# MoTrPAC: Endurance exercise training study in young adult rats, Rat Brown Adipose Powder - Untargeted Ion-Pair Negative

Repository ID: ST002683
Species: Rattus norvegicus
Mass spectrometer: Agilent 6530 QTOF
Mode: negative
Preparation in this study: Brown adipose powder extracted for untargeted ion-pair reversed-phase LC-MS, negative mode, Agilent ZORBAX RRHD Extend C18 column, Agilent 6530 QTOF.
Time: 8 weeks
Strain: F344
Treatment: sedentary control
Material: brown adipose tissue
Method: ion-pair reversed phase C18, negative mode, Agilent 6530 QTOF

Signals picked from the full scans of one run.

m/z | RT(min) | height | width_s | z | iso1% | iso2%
116.929 | 7.68 | 2.0e4 | 33 | - | - | -
422.999 | 7.68 | 1.8e4 | 13 | 1 | 16 | -
234.976 | 7.68 | 1.2e4 | 17 | 1 | 13 | 47
59.015 | 7.68 | 1.1e4 | 37 | - | - | -
141.017 | 7.70 | 2.0e4 | 15 | 1 | 8 | -
381.010 | 7.70 | 1.9e4 | 15 | - | - | -
340.996 | 7.70 | 1.1e4 | 14 | - | - | -
130.945 | 7.71 | 2.2e4 | 32 | - | - | -
505.001 | 7.71 | 1.4e4 | 13 | 1 | 18 | -
325.015 | 7.73 | 1.3e4 | 6 | 1 | 14 | -
303.033 | 7.73 | 1.2e4 | 6 | - | - | -
61.989 | 7.81 | 1.5e4 | 43 | - | - | -
493.026 | 7.88 | 3.6e4 | 5 | 1 | 17 | 9
515.009 | 7.88 | 1.1e4 | 5 | 1 | 20 | 9
323.029 | 7.90 | 2.9e5 | 7 | 1 | 11 | 2
647.065 | 7.90 | 1.5e5 | 5 | 1 | 22 | 6
345.011 | 7.90 | 3.3e4 | 6 | 1 | 14 | -
971.100 | 7.90 | 1.9e4 | 5 | 1 | 32 | 13
420.999 | 7.90 | 1.3e4 | 6 | 1 | 11 | -
982.991 | 7.90 | 1.2e4 | 12 | 1 | 25 | -
405.032 | 7.90 | 1.1e4 | 7 | 1 | 16 | -
408.007 | 7.91 | 5.4e4 | 7 | 1 | 11 | -
669.047 | 7.91 | 2.8e4 | 5 | 1 | 23 | 7
993.082 | 7.91 | 1.4e4 | 5 | 1 | 36 | -
422.955 | 7.91 | 1.2e4 | 7 | - | - | -
1088.089 | 8.03 | 3.7e4 | 5 | - | - | -
146.966 | 8.13 | 1.5e4 | 28 | - | - | -
354.134 | 8.40 | 1.1e4 | 6 | 1 | 15 | -
335.065 | 8.45 | 2.9e4 | 5 | 1 | 15 | 5
682.128 | 8.50 | 1.7e4 | 5 | - | - | -
680.113 | 8.50 | 1.2e4 | 4 | 1 | 25 | -
1027.176 | 8.50 | 1.1e4 | 6 | 1 | 41 | -
1062.163 | 8.53 | 1.3e5 | 8 | 1 | 40 | 12
428.059 | 8.53 | 6.4e4 | 10 | 1 | 16 | 3
708.137 | 8.53 | 2.5e4 | 6 | - | - | -
1055.199 | 8.53 | 1.5e4 | 6 | 1 | 43 | 18
1078.133 | 8.53 | 1.4e4 | 9 | 1 | 43 | 19
444.029 | 8.53 | 1.2e4 | 9 | 1 | 20 | -
693.119 | 8.55 | 1.9e6 | 6 | 1 | 25 | 6
346.056 | 8.55 | 1.8e6 | 7 | 1 | 13 | 2
1040.183 | 8.55 | 6.6e5 | 6 | 1 | 43 | 13
565.166 | 8.55 | 1.9e5 | 5 | 1 | 23 | 5
715.101 | 8.55 | 1.0e5 | 9 | 1 | 27 | 7
445.981 | 8.55 | 8.6e4 | 7 | 1 | 27 | 7
431.034 | 8.55 | 8.0e4 | 11 | 1 | 14 | 4
409.051 | 8.55 | 5.9e4 | 8 | 1 | 14 | 4
1084.145 | 8.55 | 2.7e4 | 9 | 1 | 42 | 15
587.148 | 8.55 | 2.0e4 | 5 | 1 | 32 | -
361.074 | 8.55 | 1.2e4 | 8 | - | - | -
218.103 | 8.56 | 6.6e4 | 6 | 1 | 11 | -
437.214 | 8.56 | 4.2e4 | 5 | 1 | 21 | 5
281.099 | 8.56 | 3.5e4 | 7 | 1 | 13 | -
61.989 | 8.56 | 3.3e4 | 44 | - | - | -
318.029 | 8.56 | 2.6e4 | 6 | 1 | 25 | 9
303.081 | 8.56 | 1.7e4 | 7 | 1 | 16 | -
800.079 | 8.61 | 1.6e4 | 11 | 1 | 32 | -
516.011 | 8.61 | 1.1e4 | 18 | - | - | -
309.113 | 8.65 | 5.5e4 | 6 | 1 | 15 | 6
409.045 | 8.65 | 3.7e4 | 4 | 1 | 19 | -
982.992 | 8.76 | 6.3e5 | 3 | 1 | 22 | 4
980.016 | 8.76 | 3.3e5 | 3 | 1 | 22 | 5
1051.946 | 8.76 | 1.3e4 | 3 | - | - | -
146.966 | 8.99 | 1.6e4 | 26 | - | - | -
582.191 | 8.99 | 1.5e4 | 5 | 1 | 25 | 13
655.109 | 9.04 | 2.3e4 | 11 | - | - | -
649.093 | 9.04 | 1.5e4 | 10 | 1 | 33 | 20
958.207 | 9.04 | 1.5e4 | 10 | 1 | 50 | 28
611.145 | 9.06 | 2.1e6 | 7 | 1 | 27 | 13
633.127 | 9.06 | 1.4e5 | 8 | 1 | 27 | 14
711.071 | 9.06 | 1.2e4 | 8 | 1 | 41 | 21
554.123 | 9.13 | 9.3e4 | 6 | 1 | 24 | 12
395.088 | 9.13 | 1.3e4 | 6 | 1 | 20 | -
257.028 | 9.18 | 2.0e4 | 6 | 1 | 11 | -
117.019 | 9.18 | 1.1e4 | 6 | - | - | -
341.085 | 9.23 | 1.6e4 | 5 | 1 | 17 | 9
629.135 | 9.24 | 1.2e4 | 6 | 1 | 21 | 11
146.966 | 9.26 | 1.7e4 | 17 | - | - | -
399.046 | 9.26 | 1.2e4 | 6 | 1 | 8 | -
613.140 | 9.33 | 1.7e5 | 6 | 1 | 24 | 7
698.118 | 9.33 | 2.3e4 | 5 | 1 | 21 | 9
604.070 | 9.34 | 6.5e4 | 5 | 1 | 20 | -
643.117 | 9.36 | 1.2e4 | 6 | 1 | 27 | 20
672.008 | 9.36 | 1.0e4 | 5 | 1 | 22 | -
565.048 | 9.38 | 3.6e5 | 6 | 1 | 18 | 5
587.030 | 9.38 | 4.1e4 | 6 | 1 | 19 | 6
1131.103 | 9.38 | 1.6e4 | 5 | 1 | 35 | 14
1153.084 | 9.38 | 1.1e4 | 5 | 1 | 38 | 13
1172.129 | 9.39 | 6.5e4 | 5 | 1 | 38 | 15
1194.111 | 9.39 | 3.6e4 | 5 | 1 | 34 | 14
606.075 | 9.41 | 1.5e6 | 6 | 1 | 20 | 6
691.052 | 9.41 | 1.2e4 | 8 | 1 | 28 | -
628.057 | 9.43 | 1.3e5 | 7 | 1 | 20 | 5
713.034 | 9.44 | 2.4e4 | 8 | 1 | 22 | 8
535.037 | 9.46 | 1.5e4 | 5 | 1 | 16 | -
386.033 | 9.48 | 2.8e4 | 6 | 1 | 16 | 14
588.075 | 9.56 | 3.5e4 | 6 | 1 | 23 | 9
618.086 | 9.59 | 3.3e4 | 6 | 1 | 21 | 9
558.065 | 9.66 | 6.8e5 | 6 | 1 | 20 | 5
1117.135 | 9.66 | 7.7e4 | 5 | 1 | 40 | 14
1139.117 | 9.66 | 5.7e4 | 5 | 1 | 38 | 15
643.042 | 9.66 | 5.6e4 | 7 | 1 | 20 | 6
580.046 | 9.66 | 3.8e4 | 7 | 1 | 17 | 5
1161.099 | 9.66 | 2.7e4 | 5 | 1 | 35 | 14
665.025 | 9.66 | 2.0e4 | 8 | 1 | 20 | -
682.129 | 9.66 | 1.3e4 | 14 | 1 | 28 | -
665.064 | 9.68 | 1.3e4 | 4 | - | - | -
788.068 | 9.68 | 1.2e4 | 5 | 1 | 27 | 9
590.091 | 9.69 | 1.6e4 | 9 | 1 | 26 | 7
742.069 | 9.79 | 1.1e5 | 5 | 1 | 27 | 7
357.091 | 9.79 | 1.8e4 | 6 | 1 | 19 | 7
620.021 | 9.79 | 1.1e4 | 5 | 1 | 24 | 10
827.046 | 9.79 | 1.0e4 | 4 | 1 | 29 | -
840.036 | 9.81 | 2.8e4 | 5 | 1 | 29 | 12
96.961 | 9.83 | 1.3e4 | 5 | - | - | -
882.034 | 9.84 | 1.2e4 | 4 | 1 | 30 | -
762.085 | 9.86 | 5.5e4 | 5 | 1 | 28 | -
784.067 | 9.86 | 4.4e4 | 5 | 1 | 28 | 10
664.118 | 9.88 | 1.9e6 | 6 | 1 | 25 | 6
686.100 | 9.88 | 1.1e5 | 6 | 1 | 28 | 8
696.144 | 9.88 | 1.6e4 | 14 | - | - | -
771.077 | 9.89 | 1.3e4 | 7 | 1 | 29 | -
662.102 | 9.89 | 1.2e4 | 7 | 1 | 30 | -
572.081 | 9.93 | 2.8e5 | 6 | 1 | 20 | 4
1091.147 | 9.93 | 5.5e4 | 5 | 1 | 42 | 13
1113.128 | 9.93 | 2.7e4 | 5 | 1 | 40 | 15
542.070 | 9.93 | 2.1e4 | 7 | 1 | 19 | 6
426.022 | 9.94 | 1.6e5 | 6 | 1 | 15 | 3
853.052 | 9.94 | 2.3e4 | 5 | 1 | 26 | 9
999.110 | 9.94 | 1.9e4 | 5 | 1 | 36 | 13
657.058 | 9.94 | 1.6e4 | 6 | 1 | 24 | 9
1021.092 | 9.94 | 1.3e4 | 5 | 1 | 36 | 12
594.062 | 9.94 | 1.1e4 | 6 | 1 | 21 | 9
511.000 | 9.96 | 2.2e4 | 8 | 1 | 18 | 4
805.145 | 10.04 | 1.5e4 | 6 | 1 | 53 | 23
662.158 | 10.08 | 3.7e5 | 6 | 1 | 26 | 15
684.139 | 10.08 | 5.8e4 | 6 | 1 | 29 | 14
706.121 | 10.08 | 1.3e4 | 7 | 1 | 33 | 15
916.213 | 10.11 | 1.4e4 | 6 | 1 | 44 | 22
942.247 | 10.21 | 1.5e4 | 6 | 1 | 45 | 16
408.130 | 10.56 | 2.6e5 | 6 | 1 | 21 | 5
345.134 | 10.56 | 1.1e5 | 6 | 1 | 23 | 4
691.275 | 10.56 | 9.2e4 | 4 | 1 | 45 | 12
61.989 | 10.56 | 4.4e4 | 7 | - | - | -
445.059 | 10.56 | 3.9e4 | 6 | 1 | 32 | 10
430.112 | 10.56 | 3.7e4 | 5 | 1 | 20 | -
146.966 | 10.56 | 2.7e4 | 39 | - | - | -
713.258 | 10.56 | 1.7e4 | 4 | 1 | 47 | 13
515.089 | 10.56 | 1.7e4 | 6 | 1 | 24 | -
427.137 | 10.57 | 1.8e4 | 6 | 1 | 24 | -
410.145 | 10.61 | 1.4e4 | 5 | - | - | -
443.125 | 10.61 | 1.2e4 | 5 | 1 | 23 | -
622.991 | 10.64 | 2.4e4 | 6 | 1 | 19 | 7
792.945 | 10.64 | 1.7e4 | 5 | 1 | 17 | 8
877.924 | 10.64 | 1.2e4 | 5 | 1 | 19 | -
579.027 | 10.66 | 1.8e5 | 7 | 1 | 18 | 5
601.009 | 10.66 | 5.7e4 | 6 | 1 | 19 | 6
707.969 | 10.66 | 2.3e4 | 5 | 1 | 21 | 6
685.986 | 10.66 | 1.8e4 | 5 | 1 | 19 | 7
1181.042 | 10.66 | 1.1e4 | 4 | 1 | 37 | 14
686.141 | 10.67 | 2.5e4 | 6 | 1 | 28 | 12
976.085 | 10.71 | 1.0e4 | 5 | 1 | 37 | -
891.109 | 10.72 | 2.0e4 | 5 | 1 | 40 | 11
1035.173 | 10.72 | 1.6e4 | 5 | - | - | -
784.150 | 10.74 | 4.7e5 | 4 | 1 | 33 | 8
991.209 | 10.74 | 2.5e5 | 4 | 1 | 41 | 19
1013.191 | 10.74 | 5.9e4 | 4 | 1 | 43 | 20
806.131 | 10.74 | 5.3e4 | 4 | 1 | 37 | 11
495.102 | 10.74 | 2.4e4 | 4 | 2 | 45 | -
869.127 | 10.74 | 2.4e4 | 4 | 1 | 35 | -
993.108 | 10.79 | 3.0e4 | 6 | - | - | -
505.936 | 10.81 | 2.2e4 | 5 | - | - | -
505.989 | 10.89 | 4.0e4 | 8 | 1 | 14 | 5
728.152 | 10.91 | 1.9e4 | 6 | 1 | 32 | 15
527.970 | 10.91 | 1.3e4 | 7 | 1 | 16 | 5
885.113 | 10.97 | 1.6e4 | 6 | 1 | 53 | 25
652.047 | 10.99 | 1.2e4 | 6 | 1 | 30 | -
130.944 | 11.22 | 3.7e4 | 28 | 1 | 13 | -
132.924 | 11.22 | 1.3e4 | 27 | - | - | -
1042.222 | 11.26 | 1.8e4 | 6 | 1 | 41 | 29
61.989 | 11.27 | 7.9e5 | 10 | - | - | -
326.194 | 11.27 | 3.5e5 | 10 | 1 | 14 | 3
124.984 | 11.27 | 2.4e5 | 10 | - | - | -
1071.176 | 11.31 | 4.6e5 | 6 | 1 | 40 | 19
1124.087 | 11.31 | 1.3e4 | 12 | - | - | -
535.085 | 11.32 | 7.4e4 | 6 | 2 | 42 | -
1082.167 | 11.32 | 2.1e4 | 6 | 2 | 85 | -
1093.157 | 11.34 | 1.3e5 | 7 | 1 | 45 | 19
1115.137 | 11.34 | 5.7e4 | 8 | 1 | 43 | 22
1093.659 | 11.34 | 1.1e4 | 5 | 1 | 46 | -
1137.119 | 11.36 | 3.1e4 | 8 | 1 | 43 | 19
1159.100 | 11.36 | 1.8e4 | 8 | 1 | 37 | 22
59.014 | 11.36 | 1.1e4 | 7 | - | - | -
766.104 | 11.39 | 1.6e5 | 6 | 1 | 27 | 10
788.085 | 11.39 | 4.5e4 | 6 | 1 | 26 | 12
895.044 | 11.39 | 1.5e4 | 5 | 1 | 30 | 13
873.062 | 11.39 | 1.3e4 | 6 | 1 | 32 | 15
810.067 | 11.39 | 1.2e4 | 6 | 1 | 28 | 14
808.119 | 11.51 | 7.8e4 | 6 | 1 | 29 | 12
830.100 | 11.51 | 2.1e4 | 6 | 1 | 33 | 14
372.215 | 11.54 | 1.5e4 | 7 | 1 | 20 | -
